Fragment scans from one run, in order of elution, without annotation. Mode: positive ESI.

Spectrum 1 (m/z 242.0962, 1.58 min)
106.0650;1
196.0792;1
201.0689;1
242.0964;100

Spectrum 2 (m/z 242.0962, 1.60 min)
98.0657;9
100.0293;3
109.0318;6
111.1170;5
114.0703;12
122.8416;3
140.1233;3
151.0887;4
155.9929;2
157.1835;3
167.0550;7
169.1729;8
170.0390;3
171.0735;4
196.1300;19
198.0652;9
199.2386;19
199.9426;3
201.0587;6
206.2406;8
207.1348;5
210.1453;5
214.2622;22
215.2015;3
221.9445;7
223.0587;13
224.0526;100
225.0048;29

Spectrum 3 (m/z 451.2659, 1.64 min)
123.0051;7
123.9771;14
125.0822;15
169.0787;11
179.2087;10
191.0171;10
244.8661;7
309.1043;10
319.1064;9
337.2676;10
351.2009;8
352.3880;16
363.1569;22
364.0521;10
365.9450;23
366.8441;17
377.1176;13
379.1827;14
388.0122;9
391.0477;45
392.1435;11
393.1176;21
405.3984;13
407.3364;12
409.6609;20
419.2322;21
433.1256;100
433.9684;31

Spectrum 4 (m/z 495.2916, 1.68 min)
166.9540;31
223.1402;13
237.0576;19
241.1238;11
287.0629;31
298.9821;14
320.9386;17
323.0942;25
338.0661;20
350.7289;14
359.1325;13
375.1096;12
390.9336;11
397.0739;25
404.8116;22
409.9000;25
421.0825;12
431.4654;37
433.3232;14
435.0372;26
437.3243;27
439.2263;88
452.6683;10
459.1574;36
460.4209;10
476.8721;100
478.2394;62
484.0043;13

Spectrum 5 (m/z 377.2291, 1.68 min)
256.8920;17
260.8612;54
261.0406;11
274.8906;18
278.8517;100
296.8631;83
316.8184;25
334.8307;15
336.1974;11
340.8251;22
346.1439;10
358.8424;14

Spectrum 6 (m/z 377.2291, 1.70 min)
137.0372;5
151.0752;5
165.0456;6
171.9240;4
190.0551;5
197.0564;9
204.9308;4
211.1584;5
226.9133;5
245.9661;4
250.1750;5
256.7809;11
278.8766;21
283.0469;5
289.1225;5
296.9167;6
300.2367;7
303.1127;5
316.9010;29
317.9333;7
319.1730;16
320.2465;6
332.7134;5
333.7929;13
345.1886;5
347.1877;6
358.9464;100
359.9968;13

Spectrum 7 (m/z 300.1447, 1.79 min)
88.0982;4
97.0492;14
111.1108;7
114.0725;4
123.0721;5
127.0151;7
127.8706;4
129.9501;9
137.0453;5
137.8406;4
154.9996;6
176.9283;3
212.2472;7
224.8465;3
226.1085;5
240.2260;24
241.1858;18
242.0898;10
254.0891;3
257.1497;8
258.2309;3
259.0156;6
264.0489;5
265.3062;7
268.2094;6
280.1808;5
282.1465;38
283.1458;100

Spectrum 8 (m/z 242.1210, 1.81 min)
68.9371;3
98.1360;4
122.0971;4
126.0345;3
151.0807;5
169.0962;6
170.1396;11
172.1221;4
181.7816;29
196.0629;9
197.1938;14
198.2222;8
199.0891;7
200.1365;36
200.8298;18
208.0109;13
214.0387;14
224.1296;100
225.1840;68

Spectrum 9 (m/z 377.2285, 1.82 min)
94.8614;8
98.9395;10
120.0665;10
131.1698;11
222.9785;10
256.8894;15
260.8616;40
261.0441;10
271.3412;10
278.8517;100
278.8771;13
296.8638;89
316.8183;25
316.9036;13
330.0972;10
336.1909;11
340.8257;19
358.8355;12

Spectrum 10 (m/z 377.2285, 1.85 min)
113.1024;5
122.9683;4
123.9679;7
154.0630;4
187.2167;11
229.1986;6
242.0468;4
265.0246;8
278.7927;15
289.2396;8
294.0981;7
299.2710;6
303.2370;6
304.9528;6
308.1244;5
316.9667;56
318.2168;5
323.1479;7
329.1728;5
330.2008;5
333.1071;8
335.1560;13
341.2776;15
349.1781;6
350.0667;7
355.7604;9
358.9129;100
360.1002;9

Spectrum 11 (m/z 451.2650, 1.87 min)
135.8592;12
196.9779;12
210.9129;9
251.0560;8
269.1099;8
285.1699;9
307.0619;9
313.1898;17
323.2840;13
331.2299;15
350.0015;8
350.8250;9
353.0868;23
363.6724;11
367.0357;10
375.1830;21
377.1511;12
391.2107;61
392.9034;21
394.1826;11
401.2705;12
405.3734;11
409.4075;8
415.2062;10
428.3969;18
433.2143;100
434.2088;65
442.7583;25

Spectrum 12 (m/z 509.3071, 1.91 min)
183.2271;29
223.1107;15
287.0554;25
292.1483;19
306.8796;16
318.1918;17
347.2250;18
353.3517;26
361.2367;23
389.0438;22
409.9617;17
411.0857;37
415.3589;18
422.0098;29
424.0107;45
427.2520;15
431.1655;31
435.4450;31
445.8799;23
449.0199;100
450.1433;24
450.9508;23
465.1231;22
466.4703;21
473.3174;16
477.0982;24
491.1488;94
502.1930;18

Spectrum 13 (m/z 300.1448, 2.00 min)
99.1122;5
106.9981;4
139.0760;4
141.0417;5
142.0814;4
154.0999;3
156.1650;3
167.9947;4
173.1756;4
177.0931;3
185.1621;4
186.1775;8
193.9940;5
199.0616;14
213.0606;4
225.0806;4
226.0715;4
229.0185;3
240.0966;11
242.1462;3
254.1425;7
257.0558;12
258.1802;11
264.2067;10
265.2168;16
268.3208;5
282.1980;68
283.1135;100

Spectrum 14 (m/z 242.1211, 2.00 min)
106.0649;2
196.0797;1
201.0692;1
242.1209;100

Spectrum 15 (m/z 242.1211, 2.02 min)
86.1077;14
111.0553;36
115.0313;4
121.0203;17
129.0821;26
137.0666;21
138.8936;4
142.1533;7
154.1543;13
156.1931;11
158.1082;26
161.1508;6
166.1211;18
169.1485;7
182.2005;40
185.0703;28
192.0520;15
194.1329;8
196.1857;17
197.9993;15
200.1579;40
205.1500;11
209.0912;18
214.9357;33
223.1037;11
224.1648;100
225.2271;66

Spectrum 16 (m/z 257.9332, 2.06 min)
73.0718;3
88.0683;3
141.1364;2
143.8306;4
145.1357;2
151.1703;5
152.1386;3
159.0021;8
172.9240;12
178.1549;11
193.1248;3
197.1514;11
198.2493;17
199.1643;2
200.0533;8
212.2095;17
214.0785;16
215.0412;4
225.0742;2
226.0202;13
229.1743;8
237.2692;3
240.2435;100
241.1034;91
243.7419;2

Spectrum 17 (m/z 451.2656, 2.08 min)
123.1424;10
134.1413;8
241.1183;7
251.1445;9
285.0866;10
291.3575;7
305.2003;10
317.2356;8
322.7818;9
329.2047;8
350.4235;9
353.0097;9
354.3846;8
364.3897;7
366.0621;20
369.0040;27
377.3510;9
391.2567;37
392.3303;9
393.1806;18
400.2070;11
406.4037;11
407.1943;10
415.3287;20
418.0528;10
433.1409;100
434.2476;23
435.2584;19

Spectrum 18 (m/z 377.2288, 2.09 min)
106.8444;14
142.0962;13
144.0636;27
165.9284;13
185.9180;14
240.9168;20
256.8931;39
260.8629;70
261.0441;23
274.8914;29
278.8507;83
296.8634;100
316.8184;56
336.2002;19
340.8275;37
358.8330;20
360.8114;15
361.3705;18

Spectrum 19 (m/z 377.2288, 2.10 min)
181.1086;5
185.0129;6
193.2327;16
202.1904;6
203.1641;9
205.2565;6
219.7844;6
245.0418;8
266.1731;5
277.0913;10
279.0288;46
281.1459;7
292.9247;7
305.3428;13
315.0197;12
316.9872;51
318.0839;8
319.1846;19
320.0055;8
321.2107;11
332.9522;10
341.4065;9
342.1869;8
349.9899;13
355.1696;6
358.7524;100
359.3827;93
360.4238;18

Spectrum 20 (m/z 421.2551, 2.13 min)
109.1198;7
154.8557;14
157.0744;4
207.0288;8
227.1710;5
236.9692;5
257.1118;11
291.2658;7
301.1418;14
323.0472;13
336.1108;6
337.2672;4
339.0944;4
347.1243;4
358.2289;7
360.9468;7
362.0584;12
363.0831;9
372.1879;4
377.3112;15
379.3018;18
380.8127;6
385.3709;12
386.2248;7
389.2881;9
394.0353;11
403.2951;100
404.1730;34

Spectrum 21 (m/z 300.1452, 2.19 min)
75.0914;5
127.0213;6
138.0988;12
148.1660;12
156.1208;3
166.9679;15
168.0889;2
172.0774;2
210.8097;5
212.2036;2
215.0556;4
218.2689;9
220.0340;2
226.2617;4
239.1196;2
241.0128;6
241.9359;5
247.1639;4
254.1409;8
256.2723;10
259.0732;12
265.2488;50
268.2101;31
282.3437;100
283.2806;89

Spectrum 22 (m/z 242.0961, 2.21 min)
106.0646;2
242.0966;100

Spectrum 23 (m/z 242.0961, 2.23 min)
84.1004;7
109.0130;9
111.1114;4
126.0222;5
137.1590;4
146.9301;14
150.1107;4
156.0193;4
167.8942;12
169.9576;3
182.1187;22
183.1517;22
184.0889;8
185.2364;2
191.9775;4
200.0494;4
206.1090;15
207.0355;17
208.9690;4
210.1089;19
214.2031;45
224.0441;100
224.9428;58

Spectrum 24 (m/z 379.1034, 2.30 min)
115.1111;12
195.0418;58
198.9742;13
245.0915;23
259.0229;44
264.0845;10
270.3162;11
319.1285;16
321.0503;100
328.1703;11
346.1509;17
361.1358;18

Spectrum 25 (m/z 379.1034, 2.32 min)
207.9261;3
212.2507;2
239.1858;2
259.0068;6
269.1397;3
281.0887;3
291.0657;6
301.1085;3
303.9897;4
317.8391;4
319.1109;14
320.9311;100
323.0989;3
328.9748;3
333.0302;6
335.2271;3
336.9825;3
338.1434;2
342.9914;9
344.2638;2
347.1086;6
357.6519;3
360.0746;9
361.1177;35
362.1184;7
365.1001;2
370.6765;16

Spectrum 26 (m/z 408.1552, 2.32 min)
96.9115;4
97.0641;10
109.0637;4
127.1117;3
195.0419;59
213.1170;4
261.9441;4
299.8467;4
321.0502;100
388.2045;4

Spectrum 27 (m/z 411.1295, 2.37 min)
110.9416;3
127.0157;31
147.0964;3
160.8543;3
179.0465;3
196.0966;19
197.0576;22
208.0975;6
226.1081;40
227.0684;100
240.1233;17
259.1069;6
287.9108;3
312.7156;3
319.1303;9
351.7488;3
353.0764;17
365.1726;13
368.2290;6
403.4552;3

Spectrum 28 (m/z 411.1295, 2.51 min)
95.0376;4
127.0159;28
179.0459;4
197.0573;15
205.1994;4
227.0681;100
351.1318;9
353.0769;18
355.8916;3
369.1403;8
405.9995;4

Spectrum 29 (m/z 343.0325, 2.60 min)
122.9690;23
136.9355;39
139.0401;17
145.0424;15
148.8273;10
152.9480;12
181.1063;16
183.0297;33
195.0925;11
197.0332;54
207.0996;11
212.9942;33
239.9821;18
255.1625;100
258.0840;13
261.1184;66
268.2254;12
269.0949;18
282.0950;15
285.0543;58
286.3550;18
287.0966;12
297.3085;14
307.1229;31
318.1642;13
324.3269;22
325.2055;59
326.1959;14

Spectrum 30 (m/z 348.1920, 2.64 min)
99.1003;9
123.0953;8
160.1843;5
161.8513;5
178.1150;13
203.9327;6
206.0294;7
216.1942;7
230.2344;27
234.1073;13
250.1945;6
262.9235;4
267.0260;4
269.2882;5
276.1056;10
284.9336;12
286.3112;5
288.0627;21
289.2563;7
290.1518;100
302.0057;17
303.1307;7
306.1715;17
312.2014;12
313.1455;17
316.2366;28
330.2228;15
331.2063;9

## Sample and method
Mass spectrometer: LTQ Velos ETD
Method: LC-MS/MS lipidomics positive mode
Run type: pooled QC
Title: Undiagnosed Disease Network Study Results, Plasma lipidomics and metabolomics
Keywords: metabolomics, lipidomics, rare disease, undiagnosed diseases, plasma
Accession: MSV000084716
